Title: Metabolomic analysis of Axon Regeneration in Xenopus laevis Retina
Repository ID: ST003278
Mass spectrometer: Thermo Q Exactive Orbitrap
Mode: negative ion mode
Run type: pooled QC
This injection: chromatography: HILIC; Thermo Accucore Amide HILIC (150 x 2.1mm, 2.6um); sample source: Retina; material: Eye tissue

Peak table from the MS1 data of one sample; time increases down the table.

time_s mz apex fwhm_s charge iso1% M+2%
24 403.6614 4.9e3 6 - - -
25 162.8383 7.7e4 6 - - -
25 156.0556 1.3e4 6 - - -
25 112.9818 8.8e3 6 - - -
26 486.0680 5.2e3 42 - - -
26 216.8297 4.3e3 8 - - -
27 167.9003 1.3e4 8 - - -
27 181.8601 1.0e4 24 - - -
27 180.9885 7.4e3 20 - - -
27 172.0652 4.7e3 6 - - -
27 159.0064 4.3e3 18 - - -
28 189.8573 7.6e4 5 - - -
28 173.0842 5.2e4 8 - - -
28 172.0907 2.5e4 12 - - -
28 328.1278 1.5e4 20 - - -
28 245.8099 5.6e3 44 - - -
28 261.1437 5.6e3 18 - - -
29 170.8700 8.5e4 8 - - -
29 219.0964 8.3e4 24 1 7 -
29 107.9926 7.6e4 5 - - -
29 158.9776 4.3e4 6 - - -
29 105.9592 3.9e4 9 - - -
29 102.9556 3.2e4 7 - - -
29 381.1600 3.1e4 15 1 19 37
29 138.0045 2.7e4 13 - - -
29 158.8457 2.4e4 5 - - -
29 246.1245 2.0e4 18 - - -
29 123.9101 1.7e4 13 - - -
29 193.8149 1.6e4 6 - - -
29 118.0134 1.4e4 8 - - -
29 392.1923 1.3e4 16 - - -
29 300.0965 1.3e4 19 - - -
29 418.0807 1.2e4 35 - - -
29 82.9528 1.2e4 8 - - -
29 231.0706 1.1e4 19 - - -
29 124.9539 9.7e3 25 - - -
29 311.9555 8.4e3 17 - - -
29 264.1353 8.3e3 25 - - -
29 172.0633 7.5e3 14 - - -
29 172.1094 7.4e3 7 - - -
